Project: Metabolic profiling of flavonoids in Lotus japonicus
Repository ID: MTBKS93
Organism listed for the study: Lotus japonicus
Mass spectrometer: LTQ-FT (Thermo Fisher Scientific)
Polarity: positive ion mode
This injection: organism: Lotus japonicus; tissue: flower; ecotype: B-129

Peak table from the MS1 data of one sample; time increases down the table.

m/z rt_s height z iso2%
813.2508 2037 2.8e4 - -
284.2080 2040 2.6e4 - -
608.3888 2042 2.3e4 1 -
272.1926 2043 8.5e4 1 -
693.1677 2044 3.2e4 1 -
495.1157 2045 5.6e4 1 -
305.1584 2045 3.3e4 - -
272.1924 2046 8.5e4 - -
1125.6948 2046 2.5e4 1 -
534.2144 2048 5.7e4 - -
295.0936 2049 3.0e4 - -
503.0820 2049 2.7e4 - -
505.3638 2050 5.8e4 1 -
321.1459 2051 4.2e4 - -
647.1619 2051 3.0e4 - -
272.1925 2052 9.6e4 1 -
250.2104 2052 4.9e4 - -
261.1320 2052 4.4e4 - -
295.0938 2054 6.5e4 1 -
252.2180 2054 5.2e4 - -
635.1589 2055 3.6e4 - -
739.1377 2055 2.7e4 - -
1191.3432 2056 1.1e5 - -
911.2267 2056 5.5e4 2 -
378.6018 2056 3.1e4 - -
1190.2811 2056 2.3e4 - -
297.5863 2057 1.6e5 2 -
741.2293 2057 9.4e4 1 -
250.2105 2057 5.6e4 - -
297.5822 2057 5.4e4 2 -
261.1320 2057 4.2e4 - -
298.0868 2058 6.7e4 - -
449.1103 2058 4.5e4 1 -
378.0313 2058 3.0e4 - -
634.6568 2059 5.8e4 1 -
1192.3464 2059 3.8e4 - -
1087.3612 2061 2.5e4 1 -
510.2210 2061 5.5e4 1 -
515.1766 2061 4.8e4 1 -
459.2248 2062 3.8e4 - -
477.2357 2062 2.5e4 - -
289.1659 2063 2.5e4 - -
473.2017 2063 2.3e4 - -
1075.2654 2064 1.0e5 1 20
267.2371 2064 3.0e4 - -
1097.2472 2065 2.7e4 1 -
597.1485 2066 1.1e5 1 -
503.0821 2067 7.6e4 1 -
428.1683 2068 3.4e4 - -
439.2559 2068 3.0e4 - -
411.1417 2069 9.9e4 1 -
433.1238 2069 2.9e4 - -
267.2371 2070 3.1e4 - -
252.2179 2072 5.1e4 - -
510.1816 2072 4.4e4 1 -
741.2280 2072 7.5e4 1 8
271.1853 2074 2.9e4 - -
457.0762 2075 2.9e4 - -
369.1197 2076 7.2e4 1 -
548.2301 2076 4.9e4 1 -
404.1569 2076 3.7e4 - -
409.1123 2076 3.7e4 - -
271.1859 2078 3.2e4 - -
252.2180 2079 5.3e4 - -
566.1485 2079 4.1e4 - -
933.2728 2079 3.7e4 1 22
261.1319 2080 3.8e4 - -
272.1925 2081 9.3e4 - -
250.2104 2081 4.8e4 - -
282.5770 2081 3.4e4 2 -
282.5793 2082 1.1e5 2 -
1129.3139 2082 1.0e5 1 22
282.5807 2082 8.2e4 2 -
1151.2951 2082 6.5e4 1 18
283.0814 2082 2.9e4 - -
584.1321 2083 4.6e4 2 -
343.0828 2083 3.9e4 2 -
252.2180 2084 5.0e4 - -
272.1927 2085 9.5e4 - -
261.1319 2085 4.4e4 - -
443.1934 2085 2.9e4 - -
305.1584 2086 3.2e4 - -
505.3638 2087 6.4e4 1 -
272.1924 2089 8.6e4 1 -
872.2462 2091 3.8e4 1 -
305.5820 2092 4.6e4 2 -
305.5828 2093 4.3e4 2 -
571.2392 2095 3.7e4 1 -
566.2837 2095 2.5e4 - -
250.2104 2096 5.2e4 - -
252.2180 2096 4.9e4 - -
475.2198 2096 3.1e4 1 -
271.1847 2096 2.6e4 - -
769.2806 2096 2.3e4 - -
556.2630 2098 1.2e5 1 -
526.2674 2098 4.0e4 1 -
503.2513 2098 3.6e4 - -
561.2184 2099 1.4e5 1 -
521.2255 2099 1.0e5 1 -
811.4233 2099 7.2e4 - -
279.0873 2099 3.6e4 - -
298.1014 2100 5.2e4 - -
272.1925 2102 9.2e4 1 -
305.1583 2102 3.5e4 - -
795.2392 2105 5.5e4 1 -
279.0874 2106 9.3e4 - -
473.1829 2106 5.8e4 1 -
763.2102 2107 6.6e4 1 -
464.1174 2107 4.3e4 - -
612.6650 2107 2.9e4 - -
336.5851 2107 2.6e4 - -
250.2104 2108 4.8e4 - -
451.1257 2108 3.1e4 - -
378.0312 2109 2.8e4 - -
316.0717 2110 4.1e4 - -
284.2080 2112 2.6e4 - -
765.2283 2113 1.3e5 1 8
252.2180 2113 4.9e4 - -
637.1544 2113 3.8e4 1 -
400.0387 2113 3.1e4 - -
805.2210 2113 2.5e4 - -
372.1281 2114 6.3e4 1 -
319.0802 2114 5.4e4 1 -
610.2164 2114 4.3e4 1 24
800.2659 2114 2.8e4 - -
615.1719 2115 1.2e5 1 6
655.1038 2115 8.7e4 1 51
316.0717 2115 4.7e4 2 -
958.4672 2115 3.2e4 1 -
565.1581 2116 1.3e5 1 -
314.1248 2116 4.8e4 - -
575.1790 2116 3.0e4 - -
647.1100 2116 2.9e4 1 -
659.0993 2116 2.6e4 1 -
951.1966 2116 2.5e4 1 -
905.3767 2117 5.8e4 1 -
305.1583 2118 3.2e4 - -
376.0342 2118 3.2e4 1 -
958.9687 2118 2.8e4 2 -
321.1459 2120 2.6e4 - -
917.2747 2122 4.4e4 1 -
912.3195 2122 2.4e4 - -
261.1319 2123 4.0e4 - -
299.6004 2124 8.0e4 2 -
299.6018 2124 6.7e4 2 -
1197.3973 2124 3.1e4 1 -
299.5978 2124 2.8e4 2 -
272.1924 2125 8.9e4 1 -
339.5904 2125 3.6e4 2 -
505.3636 2126 5.2e4 - -
250.2104 2127 5.4e4 - -
382.1150 2127 5.0e4 1 -
272.1925 2128 8.8e4 - -
625.2738 2129 6.6e4 1 -
252.2180 2129 5.4e4 - -
665.2665 2130 4.2e4 1 -
660.3112 2130 3.4e4 1 -
545.2022 2130 2.7e4 - -
543.1865 2131 1.5e5 1 6
540.2468 2131 3.6e4 1 -
341.1399 2131 2.6e4 - -
321.1060 2131 2.3e4 - -
251.5981 2132 4.0e4 2 -
699.2841 2132 2.7e4 1 -
495.2097 2133 4.6e4 1 -
378.0312 2133 3.0e4 - -
703.1523 2133 2.8e4 1 -
517.1919 2133 2.3e4 - -
899.3013 2134 7.3e4 1 -
894.3456 2134 5.1e4 1 -
251.5972 2134 3.9e4 2 -
605.1901 2135 2.8e4 1 -
1124.6901 2136 1.1e5 - -
469.3560 2136 9.0e4 1 -
438.1449 2136 3.6e4 - -
271.1856 2136 3.5e4 - -
376.0932 2136 2.6e4 - -
452.0661 2136 2.4e4 - -
735.2153 2137 7.9e4 1 -
339.1089 2137 7.5e4 1 -
595.1690 2137 5.5e4 1 -
376.0341 2137 3.5e4 - -
713.2330 2138 1.1e5 1 10
730.2597 2138 6.3e4 1 -
460.0602 2138 5.7e4 - -
605.1747 2138 3.5e4 - -
462.0572 2138 3.3e4 - -
509.1824 2138 3.0e4 - -
1123.6870 2138 1.6e5 - -
1125.6934 2138 3.6e4 - -
487.2172 2139 1.5e5 1 -
429.2138 2139 1.2e5 1 -
447.2246 2139 9.6e4 1 -
465.2353 2139 5.3e4 1 -
569.3235 2139 3.1e4 2 -
285.1709 2139 2.7e4 - -
482.2619 2140 1.3e5 1 -
252.2180 2142 5.2e4 - -
295.1300 2144 3.7e4 - -
655.1904 2146 2.7e4 - -
252.2179 2148 5.1e4 1 -
611.2367 2148 3.1e4 - -
338.1361 2149 4.2e4 - -
343.0914 2150 7.4e4 1 -
371.1505 2150 2.7e4 - -
663.1945 2150 2.5e4 1 -
533.2042 2151 8.8e4 1 -
573.1971 2151 3.4e4 1 -
568.2417 2151 3.3e4 - -
505.2091 2151 2.8e4 - -
250.2104 2154 5.1e4 - -
272.1924 2155 8.7e4 - -
252.2179 2155 5.3e4 - -
849.2471 2155 3.6e4 1 -
252.0873 2155 2.8e4 - -
526.2671 2156 2.6e4 1 -
610.2875 2158 1.0e5 1 -
252.0876 2158 1.0e5 1 -
250.2104 2160 4.3e4 - -
711.1808 2161 3.1e4 - -
857.2762 2163 7.0e4 1 12
271.1854 2163 2.7e4 - -
305.1582 2164 2.5e4 - -
552.2250 2164 2.3e4 - -
250.2104 2165 4.9e4 - -
252.2180 2165 4.6e4 - -
565.1579 2165 3.5e4 - -
267.2371 2167 3.4e4 - -
271.1855 2167 3.0e4 - -
327.1087 2169 7.8e4 - -
252.2179 2170 4.8e4 - -
426.2353 2170 3.0e4 - -
431.1906 2170 2.6e4 - -
319.0801 2175 7.3e4 - -
376.0340 2175 3.2e4 - -
475.2196 2175 2.5e4 - -
297.0981 2176 4.1e4 - -
645.1827 2177 8.0e4 1 -
250.2104 2177 5.0e4 - -
349.0909 2177 4.2e4 1 -
344.1355 2177 3.7e4 - -
331.0771 2177 3.2e4 - -
309.0980 2177 2.6e4 - -
314.1247 2178 3.7e4 - -
675.1936 2178 3.4e4 1 -
642.1741 2178 2.4e4 2 -
297.0981 2179 9.4e4 - -
615.1719 2179 5.8e4 1 -
396.1518 2179 3.9e4 - -
479.1228 2179 2.5e4 - -
657.1797 2179 2.5e4 2 -
935.3875 2179 4.5e4 1 20
685.1145 2179 3.8e4 1 64
494.1282 2179 2.9e4 2 -
309.0984 2180 2.8e4 - -
610.2163 2180 2.6e4 - -
487.2173 2180 2.3e4 1 -
319.0802 2181 8.1e4 1 -
252.2180 2183 6.0e4 - -
655.1039 2184 3.0e4 1 49
415.0807 2187 3.8e4 2 -
813.1908 2187 3.3e4 1 -
609.1853 2188 4.4e4 1 -
853.1230 2188 2.5e4 1 -
378.0311 2189 3.0e4 - -
473.1831 2190 3.3e4 1 -
662.1362 2190 3.2e4 2 -
526.0733 2191 4.5e4 2 -
449.1102 2191 2.4e4 - -
522.0762 2191 2.3e4 2 -
514.0898 2191 8.5e4 2 -
761.1454 2191 3.9e4 2 -
1103.3976 2191 2.9e4 1 -
308.0618 2192 3.8e4 - -
803.1750 2193 2.4e4 - -
1095.2703 2194 6.9e4 1 -
556.1191 2194 3.9e4 2 -
845.2041 2195 2.8e4 - -
641.1761 2195 2.7e4 - -
861.2533 2195 2.7e4 1 -
579.1505 2196 9.5e4 - -
601.1572 2196 7.3e4 1 -
261.1320 2196 4.5e4 - -
618.6624 2196 3.7e4 2 -
370.6043 2197 2.4e4 - -
1179.3320 2198 5.7e4 1 -
887.2349 2198 3.9e4 2 -
378.0315 2199 3.4e4 1 34
725.2350 2200 1.6e5 1 8
290.0893 2200 1.3e5 - -
250.2105 2200 5.7e4 - -
290.0868 2200 3.3e4 2 -
480.9869 2200 2.8e4 - -
433.1155 2202 4.7e4 1 -
378.0313 2203 3.1e4 - -
376.0344 2204 3.4e4 - -
579.1531 2204 1.1e5 1 -
289.5848 2204 8.2e4 - -
496.1091 2204 3.8e4 - -
580.1645 2205 1.4e5 - -
643.3222 2205 2.4e4 - -
641.1763 2206 6.2e4 1 -
250.2106 2206 5.8e4 - -
417.2508 2206 5.0e4 1 -
579.1932 2206 5.0e4 - -
845.2051 2208 3.3e4 2 -
579.2034 2208 2.4e4 - -
989.2303 2209 1.6e5 1 15
803.1757 2209 3.4e4 2 -
1095.2705 2210 8.2e4 1 18
252.2181 2210 5.7e4 - -
514.0901 2210 3.4e4 2 -
1011.2118 2211 8.8e4 1 21
469.3561 2211 6.6e4 1 -
556.1191 2211 4.3e4 2 -
261.1320 2211 4.1e4 - -
308.0618 2214 3.2e4 - -
305.1584 2215 3.2e4 - -
252.2179 2217 5.1e4 1 -
376.0342 2217 3.3e4 - -
657.2426 2219 7.0e4 1 -
611.2366 2219 4.3e4 1 -
674.2693 2219 3.0e4 - -
679.2248 2219 2.6e4 - -
581.1531 2221 9.7e4 1 -
444.2248 2221 5.2e4 - -
609.1845 2222 1.3e5 1 5
505.3637 2222 6.2e4 - -
449.1802 2223 9.2e4 1 -
427.1982 2223 5.7e4 1 -
265.1445 2224 2.3e4 - -
811.4232 2226 6.8e4 - -
250.2104 2226 5.2e4 - -
485.2404 2228 4.9e4 1 -
520.2778 2228 4.2e4 1 -
525.2332 2228 3.7e4 1 -
526.2673 2228 6.5e4 1 -
267.2370 2228 3.3e4 - -
811.9243 2228 2.3e4 - -
252.2179 2230 4.6e4 - -
272.1924 2231 8.6e4 - -
540.6151 2231 2.5e4 3 -
413.2188 2232 7.4e4 1 -
1123.6870 2233 1.3e5 1 24
271.1858 2233 3.2e4 - -
581.3198 2234 7.5e4 1 -
272.1925 2236 8.4e4 - -
250.2105 2237 5.4e4 - -
761.2314 2238 3.4e4 1 -
637.2742 2238 3.3e4 1 -
617.2818 2238 2.8e4 - -
756.2762 2239 4.9e4 1 -
518.2161 2239 3.0e4 - -
612.3263 2239 3.0e4 - -
465.0899 2240 8.3e4 1 -
595.2998 2240 5.4e4 1 -
589.1953 2240 2.9e4 - -
1059.4018 2240 2.9e4 1 -
932.2149 2242 4.1e4 - -
465.1165 2244 5.2e4 - -
464.6043 2244 3.4e4 - -
468.1123 2245 3.8e4 - -
319.1402 2248 3.7e4 - -
667.3018 2249 1.1e5 1 -
673.2959 2249 4.0e4 1 -
354.1775 2250 7.7e4 1 -
359.1330 2250 6.9e4 1 -
1073.3861 2251 2.8e4 - -
272.1925 2252 6.8e4 - -
469.3563 2252 3.8e4 1 -
579.1744 2252 3.6e4 1 -
440.0916 2252 2.8e4 - -
823.2329 2252 2.6e4 1 -
327.1089 2253 8.2e4 1 -
250.2105 2253 5.0e4 - -
465.1169 2257 5.3e4 - -
376.0342 2257 3.4e4 - -
478.9891 2257 3.3e4 - -
378.0312 2258 3.2e4 - -
303.0513 2261 3.4e4 - -
250.2104 2263 4.4e4 - -
480.9864 2264 3.5e4 - -
272.1925 2265 7.1e4 - -
252.2180 2267 5.6e4 1 -
948.1795 2267 4.0e4 2 -
991.1201 2267 3.5e4 1 -
484.0787 2267 7.6e4 - -
716.1285 2267 6.3e4 2 -
250.2105 2267 4.5e4 - -
496.0621 2269 3.2e4 - -
863.2641 2270 5.6e4 1 -
484.5803 2270 3.2e4 - -
1073.3846 2270 2.7e4 1 -
293.0563 2270 2.5e4 - -
595.2992 2273 4.7e4 1 -
612.3259 2273 2.7e4 - -
272.1925 2274 9.2e4 1 -
577.2886 2274 4.1e4 1 -
617.2815 2274 2.6e4 - -
667.3010 2275 1.1e5 1 6
